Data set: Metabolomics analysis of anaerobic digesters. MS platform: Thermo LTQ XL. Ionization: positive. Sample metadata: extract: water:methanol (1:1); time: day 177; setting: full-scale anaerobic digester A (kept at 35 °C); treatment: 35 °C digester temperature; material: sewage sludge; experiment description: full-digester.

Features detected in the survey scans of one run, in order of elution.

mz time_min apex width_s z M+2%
64.015 0.06 3.8e5 5 - -
96.921 0.06 9.2e3 10 - -
118.086 0.14 9.6e3 5 - -
286.107 0.16 1.6e4 14 - -
168.933 0.17 1.1e4 15 - -
64.015 0.21 3.9e5 6 - -
60.044 0.21 3.1e5 6 - -
59.060 0.21 2.9e5 5 - -
325.072 0.21 1.1e4 14 - -
165.113 0.21 7.6e3 10 - -
96.921 0.22 9.6e3 14 - -
104.992 0.22 8.2e3 18 - -
59.060 0.24 3.1e5 11 - -
152.959 0.24 1.4e4 8 - -
286.121 0.27 1.1e4 24 - -
120.966 0.27 8.4e3 25 - -
104.992 0.27 7.5e3 11 - -
60.044 0.28 3.7e5 21 - -
268.097 0.28 1.6e4 13 - -
111.066 0.30 2.0e4 19 - -
326.068 0.30 9.5e3 16 - -
74.096 0.35 5.1e4 35 - -
59.060 0.36 3.2e5 12 1 -
260.933 0.38 5.3e4 18 - -
358.241 0.39 6.0e4 7 1 -
344.225 0.41 2.0e5 7 1 3
268.103 0.41 1.8e5 10 1 -
330.209 0.41 1.7e5 6 1 -
180.976 0.41 1.0e4 7 - -
316.194 0.43 2.4e4 6 - -
604.496 0.44 1.1e4 6 - -
351.139 0.44 1.1e4 9 - -
590.480 0.46 2.1e4 5 1 -
576.464 0.46 1.4e4 5 - -
59.060 0.47 2.2e5 6 - -
648.522 0.47 1.8e4 5 - -
634.506 0.49 3.3e4 6 1 -
620.490 0.49 2.9e4 6 1 -
81.987 0.51 2.8e4 14 - -
277.960 0.51 2.2e4 16 - -
468.388 0.51 1.5e4 6 1 -
286.106 0.51 1.1e4 7 - -
427.377 0.54 3.4e4 6 1 -
429.372 0.55 3.8e4 5 1 -
371.101 0.55 1.7e4 5 - -
391.284 0.55 1.5e4 11 - -
512.414 0.55 9.1e3 16 - -
536.436 0.57 4.3e4 7 1 -
385.346 0.57 2.3e4 5 - -
310.241 0.57 1.1e4 4 - -
294.208 0.57 9.8e3 8 - -
270.279 0.58 2.2e4 6 - -
568.426 0.58 2.1e4 6 1 -
361.331 0.58 1.6e4 7 - -
270.242 0.58 1.4e4 6 - -
296.225 0.58 7.8e3 6 - -
64.015 0.60 4.0e5 12 - -
372.274 0.60 2.9e4 6 - -
267.171 0.60 1.5e4 6 - -
227.127 0.60 9.4e3 18 - -
277.128 0.60 8.7e3 8 - -
152.959 0.60 7.5e3 23 - -
333.300 0.62 5.6e4 6 1 -
347.315 0.62 2.2e4 5 - -
391.341 0.62 1.6e4 9 - -
338.341 0.62 1.4e4 4 - -
378.358 0.62 1.3e4 5 - -
291.143 0.62 1.3e4 5 - -
242.284 0.62 1.0e4 6 - -
245.131 0.62 8.9e3 5 - -
60.044 0.63 3.0e5 9 - -
59.060 0.63 2.3e5 11 - -
350.326 0.63 7.1e4 6 1 18
540.534 0.63 6.6e4 5 1 -
568.565 0.63 5.1e4 6 1 -
554.549 0.63 5.1e4 5 1 -
526.518 0.63 3.5e4 5 1 -
566.549 0.63 3.0e4 5 1 -
364.342 0.63 2.6e4 6 1 -
512.502 0.63 2.5e4 4 - -
151.096 0.63 2.2e4 10 - -
538.518 0.63 2.1e4 5 1 -
308.170 0.63 1.7e4 5 - -
520.507 0.63 1.6e4 4 - -
422.384 0.63 1.5e4 7 - -
480.425 0.63 1.4e4 5 - -
104.992 0.63 9.9e3 10 - -
580.566 0.63 9.2e3 4 - -
80.993 0.63 7.8e3 18 - -
306.300 0.63 7.4e3 7 - -
88.075 0.65 2.4e5 7 - -
415.211 0.65 1.8e5 5 1 -
336.310 0.65 4.4e4 6 1 -
319.284 0.65 3.2e4 5 - -
552.533 0.65 1.9e4 5 - -
432.237 0.66 2.0e5 5 1 -
357.311 0.66 1.1e5 5 1 -
473.264 0.66 1.9e4 5 - -
281.102 0.66 1.8e4 4 - -
249.206 0.66 1.4e4 5 - -
228.232 0.66 1.3e4 5 - -
369.168 0.66 1.2e4 4 - -
105.042 0.66 1.0e4 15 - -
502.279 0.66 8.0e3 6 - -
276.180 0.66 7.5e3 5 - -
425.135 0.68 6.4e4 5 1 -
445.232 0.68 6.0e4 5 1 -
394.352 0.68 3.9e4 5 1 -
216.159 0.68 3.2e4 5 - -
81.988 0.68 2.9e4 12 - -
408.368 0.68 2.8e4 9 1 -
474.247 0.68 2.3e4 5 - -
377.326 0.68 2.0e4 9 - -
235.154 0.68 1.3e4 5 - -
582.544 0.68 1.3e4 5 - -
149.022 0.68 1.0e4 24 - -
291.216 0.68 9.8e3 5 - -
554.513 0.68 9.7e3 5 - -
215.083 0.68 9.2e3 5 - -
524.450 0.68 9.2e3 5 - -
264.181 0.68 8.6e3 6 - -
308.279 0.68 8.1e3 5 - -
570.544 0.69 7.0e4 5 1 -
584.559 0.69 6.9e4 5 1 -
380.336 0.69 4.4e4 5 1 -
556.528 0.69 3.5e4 5 1 -
363.310 0.69 2.5e4 5 - -
366.284 0.69 1.7e4 5 - -
319.263 0.69 1.2e4 8 - -
209.153 0.69 1.1e4 11 - -
322.222 0.69 1.1e4 7 - -
568.529 0.69 9.8e3 7 - -
233.174 0.69 9.2e3 5 - -
301.252 0.69 8.1e3 7 - -
267.122 0.69 7.5e3 8 - -
228.195 0.71 7.2e4 6 1 -
466.409 0.71 1.5e4 8 - -
221.174 0.71 1.5e4 4 - -
542.512 0.71 1.2e4 5 - -
133.027 0.71 1.1e4 12 - -
268.227 0.71 1.1e4 9 - -
198.922 0.71 9.9e3 10 - -
60.044 0.72 3.0e5 5 - -
237.102 0.72 1.8e4 4 - -
276.195 0.72 1.7e4 5 - -
317.247 0.72 1.6e4 8 - -
482.368 0.72 1.2e4 5 - -
298.274 0.72 1.0e4 8 - -
424.326 0.72 9.9e3 6 - -
207.159 0.74 1.3e5 5 1 -
243.170 0.74 7.2e4 4 - -
438.378 0.74 4.3e4 6 1 -
224.185 0.74 3.3e4 5 - -
452.394 0.74 2.5e4 7 - -
214.180 0.74 1.5e4 5 - -
120.966 0.74 1.2e4 14 - -
245.988 0.74 1.0e4 12 - -
370.331 0.74 8.1e3 5 - -
88.075 0.75 2.4e5 4 - -
244.227 0.75 5.2e4 5 1 -
231.159 0.75 3.7e4 9 - -
249.169 0.75 3.1e4 5 - -
191.127 0.75 1.9e4 4 - -
208.154 0.75 1.7e4 4 - -
271.151 0.75 1.6e4 4 - -
266.196 0.75 1.5e4 5 - -
510.435 0.75 1.4e4 5 - -
355.284 0.75 1.2e4 4 - -
227.164 0.75 1.2e4 6 - -
228.961 0.75 1.2e4 14 - -
287.125 0.75 1.0e4 4 - -
345.167 0.75 8.6e3 4 - -
568.477 0.75 8.3e3 4 - -
372.347 0.75 7.5e3 5 - -
424.363 0.77 7.5e4 4 1 -
324.238 0.77 6.2e4 5 1 -
159.043 0.77 5.6e4 6 - -
382.280 0.77 5.4e4 5 - -
111.066 0.77 1.4e4 12 - -
329.193 0.77 1.1e4 6 - -
656.494 0.77 1.1e4 8 - -
144.982 0.78 1.2e5 6 - -
502.373 0.78 8.7e4 4 1 -
286.237 0.78 5.0e4 5 1 -
498.363 0.78 4.0e4 8 - -
440.321 0.78 4.0e4 6 1 -
146.980 0.78 3.9e4 6 - -
540.410 0.78 1.7e4 5 - -
115.075 0.78 1.6e4 5 - -
598.451 0.78 1.3e4 5 - -
309.227 0.80 2.7e5 3 - -
288.253 0.80 1.8e5 3 - -
482.404 0.80 6.1e4 4 1 -
468.389 0.80 5.7e4 4 - -
496.420 0.80 4.2e4 4 - -
316.284 0.80 3.1e4 6 - -
359.258 0.80 1.3e4 5 - -
500.379 0.81 1.4e5 3 - -
442.337 0.81 1.2e5 3 - -
193.143 0.81 9.0e4 4 - -
